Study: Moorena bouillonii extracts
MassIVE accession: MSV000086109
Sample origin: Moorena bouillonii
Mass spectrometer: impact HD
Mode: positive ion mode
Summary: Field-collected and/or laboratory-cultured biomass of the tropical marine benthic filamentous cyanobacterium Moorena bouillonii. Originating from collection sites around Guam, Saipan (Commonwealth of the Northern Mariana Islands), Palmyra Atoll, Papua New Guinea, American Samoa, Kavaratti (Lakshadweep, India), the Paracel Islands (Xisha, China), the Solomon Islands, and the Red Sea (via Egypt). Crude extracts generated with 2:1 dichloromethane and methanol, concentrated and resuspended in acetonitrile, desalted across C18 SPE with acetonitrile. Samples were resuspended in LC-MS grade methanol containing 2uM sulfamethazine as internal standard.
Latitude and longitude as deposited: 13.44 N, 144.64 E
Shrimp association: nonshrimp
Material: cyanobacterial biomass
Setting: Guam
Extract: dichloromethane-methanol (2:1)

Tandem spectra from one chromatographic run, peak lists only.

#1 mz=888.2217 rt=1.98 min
403.1290 4%; 410.0735 7%; 746.2276 4%; 790.2225 70%; 791.2314 27%; 792.2228 39%; 793.2299 11%; 794.2350 4%; 826.2067 13%; 827.2070 8%
828.2043 11%; 829.2036 5%; 830.1855 5%; 850.2484 59%; 851.2458 23%; 852.2445 30%; 853.2440 12%; 854.2514 4%; 884.5280 19%; 885.5372 8%
886.2224 97%; 888.2209 100%

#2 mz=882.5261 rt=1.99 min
182.0056 3%; 200.1086 4%; 353.0158 2%; 577.0658 3%; 579.0581 3%; 586.3494 2%; 767.4608 5%; 768.4641 3%; 790.2244 29%; 791.2253 8%
792.2200 8%; 804.2203 3%; 806.2090 3%; 826.1981 10%; 827.2015 3%; 828.2032 4%; 850.2452 26%; 851.2527 8%; 852.2484 6%; 864.2446 3%
866.2414 4%; 882.5241 100%

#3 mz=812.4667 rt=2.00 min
100.0834 22%; 128.0814 27%; 156.0790 100%; 157.0817 9%; 182.0963 12%; 213.1427 25%; 243.1540 25%; 290.1462 62%; 376.1792 15%; 397.3010 8%
418.1740 11%; 467.2327 17%; 469.2496 10%; 485.2427 16%; 570.2997 11%; 582.2951 14%; 709.4002 16%; 727.4159 20%; 728.4091 9%; 795.4621 8%
796.4817 17%; 812.4622 63%

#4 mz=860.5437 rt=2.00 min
128.0800 39%; 140.0823 50%; 156.0789 94%; 171.9854 40%; 182.0069 41%; 182.0969 23%; 200.0191 39%; 200.1100 32%; 213.1414 37%; 243.1553 27%
353.0180 37%; 397.3022 19%; 441.2679 23%; 577.0617 56%; 579.0656 22%; 580.1802 22%; 768.2390 24%; 796.4850 38%; 797.4917 32%; 804.2088 35%
828.5165 100%; 829.5207 62%

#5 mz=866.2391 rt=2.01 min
140.0822 51%; 171.9857 29%; 182.0070 54%; 200.0176 55%; 200.1096 54%; 353.0153 61%; 371.0263 23%; 519.0233 29%; 521.0192 23%; 577.0640 100%
579.0593 54%; 580.0602 26%; 580.1793 43%; 595.0759 23%; 768.2490 45%; 804.2251 77%; 805.2183 36%; 806.2126 89%; 807.2182 35%; 808.2064 27%
864.2391 92%; 866.2355 78%

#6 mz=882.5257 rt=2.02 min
140.0826 2%; 171.9854 3%; 182.0056 4%; 200.0193 5%; 410.0702 3%; 577.0598 4%; 767.4592 6%; 790.2218 44%; 791.2233 12%; 792.2172 10%
804.2194 4%; 806.2152 3%; 808.2040 2%; 826.2030 11%; 827.1987 4%; 828.2017 4%; 850.2457 33%; 851.2493 11%; 852.2490 6%; 864.2442 5%
866.2378 5%; 882.5247 100%

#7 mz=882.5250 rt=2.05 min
140.0819 4%; 200.0197 3%; 353.0200 4%; 410.0729 3%; 577.0597 5%; 580.1821 2%; 746.2236 2%; 767.4615 6%; 768.4595 2%; 790.2234 31%
791.2253 9%; 792.2243 6%; 804.2231 2%; 806.2187 2%; 826.2018 8%; 827.1999 4%; 850.2452 35%; 851.2512 7%; 852.2425 5%; 864.2427 4%
866.2412 4%; 882.5238 100%

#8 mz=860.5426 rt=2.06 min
128.0807 34%; 140.0824 23%; 156.0789 100%; 171.9825 16%; 182.0070 30%; 182.0951 24%; 200.0184 36%; 200.1085 13%; 213.1421 41%; 243.1538 19%
353.0195 21%; 441.2673 13%; 577.0630 28%; 580.1766 17%; 768.2378 16%; 796.4900 40%; 797.4891 19%; 804.2144 24%; 806.2061 17%; 828.5140 99%
829.5209 56%; 830.5172 13%

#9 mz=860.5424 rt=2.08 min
128.0806 21%; 140.0816 14%; 156.0792 100%; 171.9845 12%; 182.0056 13%; 182.0961 14%; 200.0199 12%; 213.1422 30%; 243.1548 10%; 260.1151 12%
353.0169 20%; 373.1693 21%; 554.3245 11%; 577.0554 16%; 580.1788 11%; 796.4914 31%; 797.4919 18%; 804.2197 18%; 810.5160 10%; 828.5197 65%
829.5192 35%; 860.5548 11%

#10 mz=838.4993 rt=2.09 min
182.0986 4%; 321.2071 5%; 622.0276 6%; 691.4020 6%; 812.4636 5%; 834.4493 5%; 835.4721 12%; 836.4667 41%; 838.4966 100%

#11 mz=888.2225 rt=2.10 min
403.1212 4%; 410.0750 7%; 412.0717 4%; 790.2240 78%; 791.2257 32%; 792.2263 34%; 793.2249 13%; 794.2245 5%; 826.2031 16%; 827.2064 8%
828.1967 13%; 829.2064 4%; 830.2028 4%; 850.2499 55%; 851.2534 23%; 852.2477 24%; 853.2462 15%; 854.2369 4%; 884.5300 12%; 885.5317 8%
886.2243 100%; 888.2243 73%

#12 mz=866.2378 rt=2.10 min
140.0816 35%; 171.9866 44%; 182.0074 65%; 200.0200 46%; 200.1098 41%; 353.0203 42%; 519.0182 28%; 577.0610 75%; 578.0624 23%; 579.0580 66%
580.1785 48%; 595.0758 30%; 746.1718 23%; 748.1766 21%; 768.2466 31%; 804.2200 64%; 805.2285 27%; 806.2104 68%; 807.2098 21%; 808.2000 29%
864.2419 100%; 866.2378 75%

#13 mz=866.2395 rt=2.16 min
140.0822 51%; 171.9859 39%; 182.0081 25%; 200.0208 50%; 200.1066 39%; 207.0160 22%; 353.0149 59%; 403.2475 28%; 521.0185 27%; 577.0623 81%
579.0612 31%; 580.1793 34%; 595.0813 19%; 597.0696 20%; 768.2485 44%; 804.2217 64%; 806.2127 67%; 807.2206 42%; 808.1790 27%; 830.5227 35%
864.2374 74%; 866.2341 100%

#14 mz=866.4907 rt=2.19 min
140.0817 8%; 156.0805 5%; 171.9831 5%; 182.0014 7%; 200.0194 11%; 335.2176 4%; 353.0172 9%; 519.0186 6%; 622.0250 8%; 622.1919 4%
632.7458 4%; 751.4240 11%; 752.4404 5%; 768.2510 7%; 804.2184 4%; 805.2217 8%; 806.2054 6%; 864.2406 5%; 864.4992 6%; 866.4931 100%

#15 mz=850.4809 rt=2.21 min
156.0780 4%; 696.3373 3%; 735.4114 3%; 736.4091 3%; 818.4483 4%; 819.4468 3%; 850.4814 100%

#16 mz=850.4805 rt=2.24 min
100.0824 2%; 128.0827 2%; 156.0789 2%; 188.0180 1%; 213.1422 2%; 243.1653 1%; 622.0217 2%; 696.3398 2%; 703.3842 2%; 704.3842 3%
735.4080 3%; 736.4144 2%; 795.4903 2%; 818.4567 8%; 819.4514 5%; 848.4208 2%; 848.4899 2%; 850.4791 100%

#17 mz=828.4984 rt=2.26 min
100.0821 8%; 128.0804 25%; 156.0790 100%; 157.0822 11%; 168.0281 8%; 182.0965 19%; 213.1429 18%; 243.1565 13%; 264.1135 7%; 292.1615 10%
432.1889 8%; 469.2446 9%; 518.3399 6%; 554.3026 19%; 555.3047 9%; 584.3109 6%; 681.4081 6%; 711.4155 11%; 796.4725 65%; 797.4724 32%
798.4753 13%; 828.4952 31%

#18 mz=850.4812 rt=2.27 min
100.0844 1%; 128.0805 1%; 156.0788 2%; 213.1404 1%; 243.1543 2%; 495.2587 1%; 554.3014 4%; 555.3120 1%; 622.0397 1%; 679.3934 1%
703.3829 1%; 704.3999 1%; 727.1594 1%; 735.4120 4%; 736.4261 3%; 739.4141 1%; 818.4509 7%; 819.4584 3%; 850.4798 100%

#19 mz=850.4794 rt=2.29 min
128.0805 2%; 156.0771 4%; 182.0939 1%; 292.1427 1%; 450.1642 1%; 522.2744 1%; 554.2972 3%; 555.3116 1%; 608.3098 1%; 622.0168 1%
626.3367 1%; 703.3881 3%; 704.3891 3%; 735.4177 5%; 736.4194 3%; 818.4553 9%; 819.4583 4%; 820.4518 1%; 821.4492 1%; 822.4493 1%
848.4775 1%; 850.4808 100%

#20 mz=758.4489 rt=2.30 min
161.1113 10%; 173.1104 6%; 421.2980 6%; 461.2865 6%; 493.3232 24%; 494.3378 8%; 524.3691 14%; 525.3689 7%; 546.3542 12%; 553.3519 8%
578.3801 100%; 579.3835 42%; 580.3860 10%; 606.3781 6%; 613.3708 9%; 638.4007 83%; 639.4070 34%; 640.4072 7%; 698.4262 89%; 699.4297 47%
700.4375 11%; 758.4471 99%

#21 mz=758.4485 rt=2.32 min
173.1116 7%; 185.1113 4%; 322.1933 7%; 461.3017 8%; 493.3254 24%; 494.3322 11%; 524.3691 8%; 546.3543 13%; 547.3586 6%; 553.3470 14%
554.3502 7%; 578.3818 77%; 579.3845 26%; 580.3870 7%; 613.3652 7%; 638.4029 74%; 639.4048 38%; 640.4091 11%; 698.4235 93%; 699.4279 37%
700.4360 10%; 758.4465 100%

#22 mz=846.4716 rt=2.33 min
100.0835 11%; 128.0811 31%; 150.0676 8%; 156.0784 100%; 157.0803 7%; 182.0956 13%; 213.1419 30%; 216.0849 8%; 243.1539 22%; 308.1542 7%
397.2972 20%; 408.1595 6%; 450.1649 17%; 554.3029 8%; 703.3885 8%; 704.3917 6%; 735.4188 15%; 736.4214 7%; 818.4592 25%; 819.4585 10%
828.4572 13%; 846.4788 23%

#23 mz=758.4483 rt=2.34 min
173.1090 4%; 322.1922 5%; 421.2981 4%; 461.2969 4%; 493.3260 29%; 494.3286 10%; 524.3674 6%; 546.3519 9%; 547.3523 5%; 553.3501 12%
554.3525 5%; 578.3804 73%; 579.3835 30%; 606.3694 4%; 613.3720 6%; 638.4042 79%; 639.4079 31%; 640.4090 8%; 698.4263 79%; 699.4299 31%
700.4319 12%; 758.4482 100%

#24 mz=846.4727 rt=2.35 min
100.0828 13%; 128.0807 33%; 150.0687 8%; 154.0100 10%; 156.0795 100%; 182.0983 11%; 213.1407 27%; 216.0844 7%; 243.1548 20%; 290.1432 13%
308.1545 10%; 397.2995 22%; 398.2987 10%; 450.1662 24%; 451.1678 9%; 503.2550 7%; 703.3897 10%; 735.4108 7%; 818.4565 17%; 828.4587 8%
829.4642 8%; 846.4764 16%

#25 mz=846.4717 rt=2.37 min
100.0819 16%; 116.0439 7%; 128.0812 36%; 150.0678 10%; 154.0093 9%; 156.0789 100%; 157.0822 9%; 182.0966 11%; 213.1426 31%; 243.1547 18%
270.1937 8%; 290.1449 11%; 308.1568 14%; 397.2964 20%; 450.1669 21%; 451.1662 8%; 458.1714 6%; 482.3544 6%; 735.4306 7%; 818.4532 10%
828.4615 10%; 846.4756 25%

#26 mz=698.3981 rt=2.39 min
99.0147 22%; 164.0850 100%; 165.0878 14%; 224.1488 4%; 262.1294 14%; 290.1263 99%; 291.1300 19%; 417.2336 23%; 418.2358 4%; 544.3432 2%

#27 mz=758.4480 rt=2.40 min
173.1117 7%; 211.1239 10%; 324.2153 27%; 325.2188 7%; 437.3049 17%; 475.3179 6%; 493.3233 23%; 494.3295 7%; 524.3682 5%; 546.3550 8%
553.3491 11%; 578.3787 74%; 579.3853 28%; 594.4086 6%; 628.4166 6%; 638.4048 82%; 639.4061 31%; 640.4094 8%; 698.4257 100%; 699.4321 48%
700.4327 10%; 758.4502 97%

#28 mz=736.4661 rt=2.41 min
135.0903 13%; 147.0935 31%; 159.0957 13%; 161.1104 48%; 171.0963 31%; 173.1105 40%; 175.1272 27%; 185.1116 25%; 187.1279 17%; 201.1443 29%
213.1455 19%; 227.1633 32%; 308.1762 14%; 322.1899 41%; 323.1933 17%; 367.2571 16%; 403.2921 29%; 421.3036 47%; 422.3122 14%; 524.3704 100%
525.3755 22%; 556.4012 30%

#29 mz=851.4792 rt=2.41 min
100.0818 2%; 128.0806 6%; 156.0796 12%; 157.0835 4%; 213.1417 2%; 243.1531 2%; 452.1631 2%; 554.3032 5%; 668.3153 2%; 703.3853 8%
704.3950 2%; 735.4171 7%; 736.4224 3%; 764.4574 3%; 794.4595 2%; 818.4561 20%; 819.4583 9%; 820.4622 3%; 822.4530 6%; 823.4587 3%
848.4783 5%; 851.4818 100%

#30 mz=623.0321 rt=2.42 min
269.9235 4%; 289.9308 7%; 331.9436 11%; 351.9515 8%; 393.9636 20%; 395.9589 4%; 413.9711 13%; 415.9659 13%; 455.9820 16%; 457.9782 5%
475.9900 19%; 477.9853 33%; 540.0041 84%; 541.0056 10%; 558.0149 29%; 623.0318 100%

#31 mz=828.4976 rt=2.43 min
128.0811 29%; 156.0790 100%; 157.0817 9%; 182.0970 14%; 213.1419 34%; 243.1550 11%; 263.1240 5%; 292.1603 10%; 469.2476 12%; 554.3031 25%
555.3087 8%; 584.3137 7%; 669.3701 6%; 681.4067 10%; 682.4074 5%; 711.4149 14%; 712.4183 6%; 796.4716 92%; 797.4733 50%; 798.4741 14%
799.4802 5%; 828.4975 41%

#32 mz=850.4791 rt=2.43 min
100.0825 1%; 116.0436 1%; 128.0801 4%; 156.0791 10%; 157.0818 2%; 182.0969 2%; 213.1407 3%; 243.1521 2%; 308.1548 2%; 397.2981 2%
450.1651 2%; 451.1709 2%; 554.3000 2%; 703.3884 4%; 704.3839 1%; 735.4136 4%; 736.4186 2%; 818.4561 10%; 819.4606 5%; 820.4488 2%
847.4739 2%; 850.4792 100%

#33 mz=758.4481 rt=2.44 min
126.0288 11%; 142.0618 6%; 196.1138 8%; 211.1243 20%; 324.2179 50%; 325.2222 9%; 437.3047 28%; 438.3091 10%; 493.3244 28%; 546.3525 9%
553.3503 15%; 554.3546 11%; 578.3801 74%; 579.3835 17%; 613.3710 7%; 628.4113 10%; 638.4026 79%; 639.4113 29%; 640.4126 11%; 698.4247 86%
699.4318 40%; 758.4470 100%

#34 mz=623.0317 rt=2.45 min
269.9233 4%; 287.9347 4%; 289.9311 6%; 290.9146 5%; 291.9259 4%; 331.9430 12%; 333.9402 4%; 351.9510 9%; 353.9462 4%; 393.9630 23%
395.9586 4%; 413.9706 14%; 415.9655 13%; 455.9823 19%; 457.9782 6%; 475.9892 21%; 477.9854 36%; 478.9828 4%; 540.0037 94%; 541.0060 10%
558.0150 30%; 623.0313 100%

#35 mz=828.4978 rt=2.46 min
100.0830 5%; 128.0810 28%; 156.0790 100%; 157.0823 7%; 182.0961 15%; 213.1418 32%; 243.1548 9%; 292.1618 10%; 469.2469 11%; 554.3027 22%
555.3059 8%; 584.3140 7%; 669.3698 7%; 681.4045 10%; 711.4150 13%; 712.4233 6%; 713.4262 5%; 752.4798 5%; 796.4717 92%; 797.4741 52%
798.4758 14%; 828.4967 40%

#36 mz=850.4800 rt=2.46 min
100.0818 1%; 128.0808 1%; 156.0793 5%; 157.0832 1%; 182.0969 1%; 213.1396 1%; 308.1541 1%; 397.2974 1%; 450.1643 1%; 451.1714 1%
554.3005 2%; 703.3904 4%; 704.3915 1%; 735.4146 4%; 736.4203 1%; 818.4547 9%; 819.4556 5%; 820.4650 2%; 822.4483 1%; 847.4777 1%
848.4807 1%; 850.4802 100%

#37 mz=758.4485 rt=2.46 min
126.0282 9%; 211.1259 17%; 324.2172 59%; 325.2212 14%; 437.3069 35%; 438.3122 8%; 461.3035 8%; 493.3260 29%; 494.3259 13%; 553.3472 19%
578.3813 85%; 579.3835 38%; 606.3688 7%; 613.3693 8%; 628.4023 9%; 638.4018 90%; 639.4064 45%; 640.4094 9%; 698.4242 89%; 699.4305 43%
700.4384 10%; 758.4481 100%

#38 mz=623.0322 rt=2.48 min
289.9310 6%; 329.9477 4%; 331.9448 9%; 351.9509 6%; 353.9461 4%; 393.9633 18%; 413.9708 11%; 415.9658 11%; 455.9842 16%; 457.9793 5%
475.9907 16%; 477.9850 32%; 540.0042 80%; 541.0072 9%; 558.0150 26%; 623.0319 100%

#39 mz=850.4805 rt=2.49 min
100.0830 1%; 128.0815 1%; 156.0795 2%; 157.0813 1%; 182.0970 1%; 213.1410 1%; 522.2702 1%; 554.3033 2%; 555.3055 1%; 703.3883 3%
704.3917 1%; 705.3907 1%; 735.4127 4%; 736.4208 2%; 737.4244 1%; 818.4563 9%; 819.4601 5%; 820.4640 1%; 848.4773 1%; 850.4807 100%

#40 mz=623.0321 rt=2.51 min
269.9231 4%; 289.9305 5%; 290.9146 4%; 331.9437 9%; 351.9506 6%; 353.9465 3%; 393.9637 15%; 413.9712 12%; 415.9666 11%; 455.9835 15%
457.9806 5%; 475.9907 17%; 477.9851 29%; 540.0040 81%; 541.0070 9%; 558.0151 26%; 623.0320 100%

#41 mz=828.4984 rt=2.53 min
100.0827 7%; 128.0811 28%; 156.0792 100%; 157.0822 9%; 168.0262 5%; 182.0971 21%; 213.1418 30%; 214.1455 5%; 243.1561 10%; 292.1611 11%
469.2475 11%; 554.3040 25%; 555.3079 8%; 584.3146 7%; 669.3705 5%; 681.4075 10%; 711.4160 12%; 712.4179 5%; 796.4714 79%; 797.4750 47%
798.4750 13%; 828.4974 33%

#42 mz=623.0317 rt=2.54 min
269.9244 4%; 289.9310 5%; 331.9449 10%; 351.9507 6%; 393.9631 18%; 413.9703 12%; 415.9673 11%; 455.9828 14%; 457.9785 5%; 475.9895 17%
477.9855 31%; 478.9840 4%; 540.0042 80%; 541.0065 10%; 558.0152 26%; 623.0316 100%

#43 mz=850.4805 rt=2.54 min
156.0800 1%; 182.0974 1%; 522.2775 1%; 554.3004 2%; 555.3038 1%; 626.3231 1%; 703.3879 4%; 704.3947 2%; 735.4136 5%; 736.4173 2%
737.4149 1%; 818.4548 10%; 819.4571 4%; 820.4606 1%; 848.4806 1%; 850.4808 100%

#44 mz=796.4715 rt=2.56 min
100.0831 7%; 128.0807 26%; 156.0792 96%; 157.0828 9%; 168.0269 7%; 182.0970 18%; 208.0597 5%; 213.1418 28%; 243.1541 9%; 292.1615 9%
390.2349 5%; 469.2466 11%; 470.2529 5%; 554.3011 13%; 555.3051 5%; 584.3111 9%; 669.3746 6%; 681.4030 6%; 711.4210 16%; 712.4178 5%
752.4794 5%; 796.4716 100%

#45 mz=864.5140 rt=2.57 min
100.0822 1%; 156.0798 1%; 182.0970 1%; 243.1555 1%; 403.2514 1%; 568.3399 3%; 598.0878 1%; 749.4445 7%; 750.4590 2%; 751.4582 1%
830.4852 1%; 832.4891 2%; 861.4945 1%; 862.4684 2%; 864.5141 100%

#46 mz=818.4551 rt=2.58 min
100.0836 1%; 156.0817 1%; 182.0996 1%; 193.0659 1%; 224.1460 1%; 292.1745 1%; 469.2579 1%; 522.2734 3%; 523.2729 1%; 554.2996 1%
555.3062 1%; 576.2943 1%; 594.2900 1%; 647.3613 1%; 703.3921 5%; 704.3921 3%; 705.3938 2%; 788.4579 1%; 815.4932 1%; 816.4310 1%
818.4540 100%

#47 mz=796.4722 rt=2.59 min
100.0823 8%; 128.0810 30%; 156.0791 92%; 157.0821 9%; 168.0259 6%; 182.0969 15%; 213.1419 25%; 243.1549 11%; 263.1245 5%; 292.1607 12%
407.2292 5%; 469.2477 10%; 518.3365 5%; 534.3362 4%; 554.3031 17%; 555.3069 6%; 584.3136 9%; 669.3697 6%; 681.4079 7%; 711.4167 14%
712.4191 6%; 796.4709 100%

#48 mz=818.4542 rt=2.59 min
182.0986 1%; 522.2753 3%; 523.2749 1%; 576.2869 1%; 594.3009 1%; 607.3228 1%; 647.3558 1%; 682.4096 1%; 703.3882 9%; 704.3925 3%
705.3932 1%; 818.4529 100%

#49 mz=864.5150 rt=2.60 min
100.0829 1%; 128.0853 1%; 150.0711 1%; 156.0783 2%; 182.0972 2%; 213.1416 2%; 403.2535 1%; 568.3315 3%; 622.0367 1%; 622.3275 1%
749.4467 5%; 750.4482 2%; 832.4882 1%; 833.4952 1%; 834.4277 1%; 860.4908 1%; 862.4700 1%; 864.5137 100%

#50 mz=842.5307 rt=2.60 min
128.0809 33%; 135.0548 7%; 156.0785 82%; 179.1215 8%; 182.0975 28%; 213.1411 24%; 242.1021 11%; 243.1566 19%; 306.2249 7%; 373.1701 20%
390.1904 8%; 423.2541 11%; 451.2512 9%; 536.3071 9%; 725.4462 11%; 778.4766 43%; 779.4755 21%; 780.4917 12%; 810.5040 100%; 811.5044 51%
812.5108 16%; 842.5266 11%

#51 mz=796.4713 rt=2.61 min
100.0827 8%; 128.0813 28%; 156.0792 91%; 157.0826 9%; 168.0266 7%; 182.0973 16%; 208.0614 5%; 213.1421 27%; 243.1553 11%; 263.1247 5%
292.1607 11%; 469.2488 12%; 518.3386 5%; 534.3334 4%; 554.3036 17%; 555.3071 7%; 584.3140 8%; 669.3697 6%; 681.4062 6%; 711.4182 13%
712.4197 6%; 796.4712 100%

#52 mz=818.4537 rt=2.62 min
182.0983 1%; 509.2390 1%; 522.2739 3%; 523.2795 1%; 554.3007 1%; 576.2862 1%; 594.3013 1%; 703.3893 8%; 704.3889 3%; 705.3903 1%
818.4534 100%

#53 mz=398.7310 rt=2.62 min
70.0318 17%; 100.0826 100%; 114.9940 19%; 115.9313 20%; 116.0433 68%; 121.0364 13%; 133.9444 22%; 161.1113 12%; 168.0253 52%; 180.9943 19%
182.0408 20%; 182.0973 32%; 208.0607 23%; 246.0972 14%; 254.9948 20%; 256.9915 11%; 290.9727 30%; 292.1609 44%; 292.9720 20%; 328.9467 13%
362.9279 24%; 364.9251 22%

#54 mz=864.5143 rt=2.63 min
150.0756 1%; 156.0797 7%; 213.1396 1%; 397.3009 1%; 537.3118 1%; 568.3326 4%; 640.3731 1%; 717.4509 1%; 744.4277 1%; 749.4539 6%
750.4561 3%; 752.4630 1%; 832.4826 2%; 861.4915 1%; 862.4830 2%; 864.5146 100%

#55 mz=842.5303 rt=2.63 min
100.0820 9%; 116.0438 14%; 128.0810 22%; 156.0787 90%; 157.0824 14%; 182.0966 26%; 213.1421 31%; 243.1555 26%; 305.1355 8%; 306.2301 11%
373.1682 29%; 390.1932 11%; 423.2608 17%; 500.2716 10%; 536.3156 12%; 778.4821 51%; 779.4816 28%; 780.4798 10%; 810.5024 100%; 811.5115 46%
812.5056 9%; 842.5277 13%

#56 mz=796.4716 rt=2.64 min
100.0826 9%; 128.0811 28%; 156.0791 93%; 157.0823 8%; 168.0261 8%; 182.0971 16%; 208.0612 5%; 213.1418 25%; 243.1549 9%; 292.1610 13%
469.2479 13%; 518.3387 6%; 534.3345 5%; 554.3034 19%; 555.3061 7%; 584.3143 9%; 669.3692 7%; 681.4058 7%; 711.4164 14%; 712.4198 7%
752.4803 5%; 796.4703 100%

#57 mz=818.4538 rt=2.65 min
182.0974 1%; 292.1609 1%; 509.2390 1%; 522.2742 3%; 523.2751 1%; 554.3023 1%; 576.2853 1%; 594.2977 1%; 703.3879 9%; 704.3926 3%
705.3954 1%; 818.4533 100%

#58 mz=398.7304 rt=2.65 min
100.0827 100%; 101.0856 12%; 102.0253 15%; 114.9940 14%; 115.9316 23%; 116.0433 64%; 121.0377 20%; 133.9450 16%; 135.0545 19%; 137.1064 10%
142.0048 13%; 161.1093 15%; 168.0251 60%; 180.9967 14%; 182.0432 22%; 182.0959 36%; 208.0624 28%; 243.1528 16%; 246.0973 16%; 254.9946 10%
292.1600 37%; 293.1640 10%

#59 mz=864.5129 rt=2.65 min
128.0793 2%; 156.0807 6%; 243.1535 2%; 398.2995 2%; 403.2471 1%; 568.3381 6%; 618.3129 1%; 640.3591 2%; 746.4254 1%; 749.4536 5%
750.4544 3%; 861.4886 1%; 862.4887 2%; 864.5120 100%

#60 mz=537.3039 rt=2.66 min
135.0903 3%; 154.0622 4%; 206.0978 4%; 260.1825 5%; 263.1229 3%; 326.1953 3%; 344.2466 17%; 345.2475 9%; 370.2307 4%; 388.2397 13%
389.2441 3%; 424.2169 8%; 426.2187 2%; 501.3254 49%; 502.3287 19%; 503.3354 2%; 535.3246 4%; 537.3041 100%

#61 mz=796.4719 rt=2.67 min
100.0827 8%; 128.0812 30%; 156.0792 95%; 157.0825 9%; 168.0261 8%; 182.0974 17%; 213.1421 25%; 243.1557 11%; 263.1250 5%; 292.1610 13%
407.2299 5%; 469.2483 13%; 518.3388 6%; 534.3347 5%; 554.3035 19%; 555.3065 7%; 584.3151 9%; 669.3687 6%; 681.4065 7%; 711.4175 14%
712.4214 8%; 796.4714 100%

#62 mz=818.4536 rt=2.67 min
182.0966 1%; 509.2404 1%; 522.2740 3%; 523.2756 1%; 554.3065 1%; 576.2841 1%; 594.2961 1%; 703.3887 8%; 704.3912 3%; 705.3949 1%
818.4535 100%

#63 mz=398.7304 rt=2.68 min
70.0310 13%; 100.0827 100%; 102.0263 8%; 111.0890 9%; 115.9318 29%; 116.0435 50%; 121.0390 21%; 133.9445 16%; 135.0556 19%; 137.1062 15%
142.0066 9%; 156.0246 7%; 161.0348 9%; 161.1101 16%; 168.0262 42%; 182.0418 14%; 182.0979 38%; 201.1052 8%; 208.0593 37%; 246.0971 11%
292.1609 39%; 293.1674 12%
